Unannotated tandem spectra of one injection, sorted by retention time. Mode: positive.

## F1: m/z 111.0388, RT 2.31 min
87.0053   316 / 88.0222   108 / 96.0085   524 / 97.0279   221 / 99.0158   999 /
111.0413   212

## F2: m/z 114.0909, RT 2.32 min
113.0719   403 / 114.0935   999

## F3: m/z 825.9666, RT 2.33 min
235.0014   261 / 275.9017   294 / 284.1582   268 / 303.6738   392 / 313.9406   320 /
335.9028   287 / 339.0699   281 / 427.9916   346 / 539.9536   372 / 568.6083   379 /
581.9300   346 / 732.9224   287 / 822.0233   405 / 825.9631   999

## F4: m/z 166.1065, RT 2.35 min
84.9625   999 / 124.0499   472 / 124.0853   729 / 130.9654   959 / 131.0746   661 /
139.9835   526 / 166.1071   635

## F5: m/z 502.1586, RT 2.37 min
87.0995   244 / 156.0788   333 / 177.0873   272 / 191.0283   250 / 254.0250   278 /
257.0726   283 / 273.0461   322 / 275.0536   278 / 401.0832   250 / 411.1303   283 /
428.9090   239 / 483.0425   283 / 499.3303   316 / 502.1586   999

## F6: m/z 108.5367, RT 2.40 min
89.5206   539 / 97.0279   547 / 98.0174   563 / 98.5128   999 / 98.8991   119 /
99.7272   349 / 100.2838   444

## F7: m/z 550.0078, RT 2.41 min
175.1115   463 / 213.8536   431 / 225.1119   673 / 226.9560   725 / 228.0624   473 /
248.9966   547 / 334.1388   652 / 339.9306   547 / 340.1323   515 / 345.8609   631 /
371.0938   431 / 454.1621   463 / 468.1039   641 / 526.9826   999

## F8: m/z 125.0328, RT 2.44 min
88.9328   659 / 97.0279   468 / 106.9548   404 / 125.0301   999

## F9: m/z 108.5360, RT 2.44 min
80.0586   691 / 87.0012   940 / 96.0094   999 / 100.0550   764

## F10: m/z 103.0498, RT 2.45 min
88.0240   408 / 97.0299   782 / 103.0499   999

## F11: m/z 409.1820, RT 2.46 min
80.9450   788 / 95.0854   788 / 189.1644   844 / 192.0682   915 / 211.0977   633 /
227.1625   506 / 251.1277   718 / 256.9450   535 / 259.0460   535 / 279.1635   732 /
302.1270   999 / 345.1844   422 / 372.1665   605 / 407.2978   619

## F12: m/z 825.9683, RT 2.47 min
175.9858   428 / 232.9243   257 / 239.1486   252 / 335.9033   247 / 454.0897   276 /
467.2223   233 / 469.9247   300 / 493.7530   247 / 581.9247   319 / 634.1027   257 /
693.9463   228 / 694.0454   224 / 807.9651   271 / 825.9731   999

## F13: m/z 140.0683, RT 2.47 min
84.9604   726 / 95.0815   487 / 102.9712   999 / 104.9779   393 / 106.9527   470 /
120.9979   290 / 121.0482   384 / 121.9861   376 / 122.0695   393

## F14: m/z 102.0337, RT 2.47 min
88.0247   555 / 97.0275   999 / 100.0152   476 / 100.0291   491

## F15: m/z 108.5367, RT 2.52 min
89.5055   418 / 90.9501   449 / 95.0098   472 / 97.5181   743 / 98.5123   999 /
98.5277   488

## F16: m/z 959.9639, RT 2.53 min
197.1069   463 / 253.0659   430 / 272.9345   349 / 297.1171   439 / 420.8858   422 /
454.9461   422 / 543.7433   406 / 597.0270   325 / 609.0801   325 / 618.7292   406 /
744.6094   317 / 911.0480   333 / 958.0081   739 / 959.9651   999

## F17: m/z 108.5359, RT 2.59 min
96.0104   409 / 97.5142   274 / 98.5122   999

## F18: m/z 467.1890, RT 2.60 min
232.0909   214 / 266.1396   121 / 288.1262   205 / 301.0915   302 / 318.8485   223 /
321.2063   237 / 339.1064   172 / 347.2191   228 / 359.0120   149 / 365.2615   205 /
408.9567   218 / 413.2050   251 / 427.7448   181 / 467.1830   999

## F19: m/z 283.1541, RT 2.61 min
125.0928   342 / 149.0955   999 / 175.9806   457 / 216.0600   528 / 231.1319   556 /
260.0839   827 / 263.1611   713 / 265.1675   485 / 266.1428   471 / 267.0289   271

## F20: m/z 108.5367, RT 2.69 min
90.9490   999 / 96.9594   473

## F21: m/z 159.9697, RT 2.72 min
125.9904   482 / 135.9626   405 / 143.9915   482 / 159.9689   999

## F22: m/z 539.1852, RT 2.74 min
156.0739   495 / 175.0351   344 / 353.1075   437 / 356.9469   487 / 372.1474   722 /
390.7043   663 / 451.8262   520 / 498.4865   386 / 498.5309   504 / 507.4880   470 /
512.5927   437 / 514.9357   336 / 527.4935   546 / 539.1891   999

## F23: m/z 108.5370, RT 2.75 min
87.0067   186 / 89.5036   178 / 91.9672   197 / 97.5139   209 / 98.5112   999 /
99.0177   300

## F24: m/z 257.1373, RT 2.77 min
120.0049   333 / 129.0839   343 / 132.9865   267 / 133.0897   278 / 147.0754   202 /
183.0760   242 / 221.1120   272 / 231.0047   222 / 239.1637   288 / 241.0892   121 /
257.1354   999

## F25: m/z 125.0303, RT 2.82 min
90.0197   999 / 97.1004   745 / 107.0699   174 / 113.0338   222

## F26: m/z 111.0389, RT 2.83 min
74.9739   865 / 82.0758   552 / 87.0012   999 / 96.0085   850 / 96.8557   775 /
99.0079   984 / 99.0751   283 / 100.0332   910 / 101.0678   462

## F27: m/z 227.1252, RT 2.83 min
134.0133   183 / 139.1124   152 / 143.9963   249 / 149.0858   309 / 150.9900   122 /
191.1438   304 / 194.0710   375 / 211.1730   228 / 227.1228   999

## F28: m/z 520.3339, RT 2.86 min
129.9823   424 / 133.0862   755 / 137.1009   467 / 166.0432   431 / 178.1149   417 /
181.0484   352 / 238.0833   352 / 239.0997   489 / 296.9870   374 / 307.1184   388 /
309.1965   453 / 503.3171   762 / 504.3199   647 / 520.3267   999

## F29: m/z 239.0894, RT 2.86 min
111.1083   194 / 119.0944   151 / 157.1188   265 / 169.0435   308 / 239.0889   999

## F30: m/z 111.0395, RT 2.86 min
87.0031   761 / 91.9158   392 / 99.0099   999 / 99.9934   583 / 100.0332   523 /
105.0163   761 / 111.0434   642

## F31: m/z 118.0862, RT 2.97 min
101.0277   235 / 118.0864   999

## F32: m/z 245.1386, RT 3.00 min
99.0434   333 / 125.0949   999 / 135.0416   428 / 209.1181   438 / 211.1295   485 /
227.2464   209

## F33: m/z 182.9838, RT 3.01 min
84.9606   286 / 91.8928   401 / 95.0486   242 / 97.9722   337 / 98.9722   293 /
130.9677   293 / 131.9774   516 / 141.9576   312 / 159.9686   999 / 161.0224   153 /
163.1153   299 / 165.0915   331

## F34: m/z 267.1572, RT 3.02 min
99.0434   173 / 124.0388   141 / 133.0989   185 / 134.1100   199 / 163.1128   115 /
214.9130   176 / 228.2365   121 / 232.7637   17 / 233.1278   156 / 236.1363   199 /
267.1557   999

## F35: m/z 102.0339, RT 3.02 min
79.0178   999 / 84.9643   448 / 88.0235   620 / 97.0299   586 / 98.0252   258

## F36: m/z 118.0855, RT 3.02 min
116.9658   254 / 117.9645   329 / 118.0855   999 / 118.1135   427

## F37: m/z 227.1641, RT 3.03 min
84.9643   999 / 97.0632   760 / 109.0995   928 / 111.0831   999 / 140.0376   970 /
140.8363   647 / 158.9651   774 / 167.1439   633 / 168.9555   689 / 185.9845   520 /
192.1482   366 / 209.1576   647 / 209.9354   858 / 211.0949   408

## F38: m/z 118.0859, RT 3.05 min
117.9702   216 / 118.0531   227 / 118.0859   999

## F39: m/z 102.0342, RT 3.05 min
74.8818   333 / 88.0232   999 / 97.0280   593

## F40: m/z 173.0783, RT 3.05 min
109.1058   892 / 115.9544   749 / 121.0658   589 / 127.0795   749 / 154.9905   749 /
156.1137   999 / 157.0490   803

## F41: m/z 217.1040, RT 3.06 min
181.0590   999 / 183.0358   597 / 198.9056   954 / 201.0111   760 / 202.0440   835

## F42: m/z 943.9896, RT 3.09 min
113.0720   140 / 269.0861   128 / 325.0014   160 / 355.0756   108 / 365.2086   168 /
377.0651   166 / 480.7737   123 / 554.7573   197 / 582.2084   108 / 726.1038   128 /
763.2119   117 / 869.6478   114 / 902.9902   128 / 943.9874   999

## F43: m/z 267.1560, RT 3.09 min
151.1489   173 / 152.9801   339 / 168.0370   222 / 207.0594   278 / 209.0235   37 /
228.2367   351 / 248.1599   376 / 251.0808   333 / 251.1974   253 / 267.1580   999

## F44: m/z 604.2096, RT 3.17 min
169.0563   475 / 181.0483   331 / 185.0476   324 / 257.0471   351 / 265.1028   289 /
282.1844   317 / 375.0678   310 / 405.1224   317 / 414.1429   276 / 426.1140   310 /
429.6793   331 / 441.1591   379 / 442.1597   289 / 604.2032   999

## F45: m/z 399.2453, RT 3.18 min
122.0653   374 / 177.1123   203 / 199.1244   183 / 205.0589   188 / 230.0753   191 /
263.1509   188 / 307.1759   214 / 338.1920   183 / 360.1996   191 / 360.7166   185 /
382.2155   999 / 383.1499   251 / 383.2335   245 / 390.7332   320

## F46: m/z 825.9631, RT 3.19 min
183.1031   320 / 191.0669   365 / 315.8950   531 / 381.9989   291 / 444.9609   280 /
467.9277   377 / 521.9294   377 / 565.9569   285 / 568.1250   274 / 657.9107   371 /
695.9433   348 / 731.3949   280 / 739.0761   422 / 825.9708   999

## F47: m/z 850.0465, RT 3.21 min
197.0819   174 / 209.0838   184 / 225.1657   215 / 230.9325   283 / 339.9454   218 /
471.9658   310 / 665.1815   198 / 677.0417   211 / 764.4698   188 / 786.1456   194 /
788.0363   194 / 804.7766   191 / 807.9994   999 / 850.0532   443

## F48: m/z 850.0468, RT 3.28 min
431.9454   252 / 437.9937   232 / 451.9386   237 / 510.2507   247 / 512.1744   298 /
563.9486   338 / 609.9293   262 / 729.2297   288 / 787.0039   232 / 791.9640   282 /
807.9985   999 / 808.1523   242 / 809.0190   232 / 850.0492   515

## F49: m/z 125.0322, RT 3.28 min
87.9942   298 / 89.0641   540 / 106.9939   279 / 107.0679   292 / 116.1321   298 /
125.0350   999

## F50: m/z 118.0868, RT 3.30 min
80.9432   158 / 118.0877   999

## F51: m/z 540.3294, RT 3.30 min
111.0454   583 / 113.0550   521 / 133.0852   999 / 245.1375   486 / 302.6734   716 /
371.2035   539 / 376.1196   539 / 382.2241   513 / 507.5125   477 / 524.3036   495 /
531.8020   495 / 532.3137   725 / 534.2772   539 / 534.7920   681

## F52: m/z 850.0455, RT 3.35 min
201.0506   342 / 211.0892   464 / 265.1416   243 / 290.9642   287 / 338.9234   337 /
368.9561   281 / 442.9167   326 / 451.9575   243 / 454.8825   281 / 523.9567   315 /
615.1592   298 / 704.8395   292 / 807.9966   999 / 850.0422   596

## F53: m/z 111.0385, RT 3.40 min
77.9962   419 / 87.0012   210 / 88.0072   863 / 88.0203   888 / 91.0278   999 /
94.0241   666 / 97.0279   765 / 99.0118   962 / 105.0146   839

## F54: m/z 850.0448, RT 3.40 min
155.9894   427 / 167.0718   541 / 298.9771   351 / 319.9319   389 / 429.9594   328 /
441.9923   336 / 543.9542   343 / 655.9922   374 / 675.3972   465 / 726.9816   366 /
807.9907   999 / 808.0461   343 / 808.9859   351 / 833.1630   397

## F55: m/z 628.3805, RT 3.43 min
115.0783   450 / 124.0819   507 / 144.0765   507 / 181.0493   542 / 201.0505   442 /
287.1584   464 / 316.1775   471 / 514.1962   442 / 525.2815   485 / 611.3531   442 /
619.8658   913 / 620.3561   999 / 622.8499   671 / 628.3751   806

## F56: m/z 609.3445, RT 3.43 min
89.0592   834 / 103.0781   595 / 133.0851   768 / 177.1103   917 / 261.1236   545 /
294.1467   619 / 390.7357   528 / 405.2023   520 / 459.7670   553 / 479.0834   619 /
598.3492   652 / 600.3312   999 / 600.8315   553 / 607.7461   710

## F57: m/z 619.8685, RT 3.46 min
89.0603   538 / 133.0888   999 / 262.1460   615 / 263.2028   547 / 269.0270   605 /
274.9348   519 / 300.2296   528 / 338.1112   605 / 395.0148   663 / 416.9835   596 /
460.8929   577 / 593.8057   577 / 611.3498   778 / 617.2018   596

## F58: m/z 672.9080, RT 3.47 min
133.0831   863 / 134.0905   491 / 169.0898   508 / 243.1215   500 / 257.1299   601 /
277.1014   593 / 293.6797   559 / 300.2020   999 / 437.2365   508 / 525.2950   550 /
663.9077   787 / 664.3895   787 / 666.8708   830 / 672.9030   643

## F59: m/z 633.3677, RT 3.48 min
131.0701   751 / 133.0829   999 / 151.1023   390 / 161.0779   404 / 177.1402   432 /
220.0905   411 / 221.1320   453 / 239.1548   482 / 283.1721   510 / 327.2017   446 /
382.7411   460 / 589.3480   397 / 611.8796   397 / 633.3626   800

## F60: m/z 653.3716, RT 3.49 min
133.0864   563 / 137.0613   436 / 175.0903   449 / 199.0906   436 / 261.1300   456 /
328.6921   442 / 345.1439   436 / 349.1898   449 / 366.1624   469 / 642.3722   630 /
642.8758   738 / 644.3569   999 / 644.4016   637 / 645.3608   644

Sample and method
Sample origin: Homo sapiens
Instrument: maXis
Sample: material: skin swab, Armpit; method: C18 positive ESI, maXis Q-TOF; treatment: personal products before study; clinical group: healthy; time: week 0.5
Title: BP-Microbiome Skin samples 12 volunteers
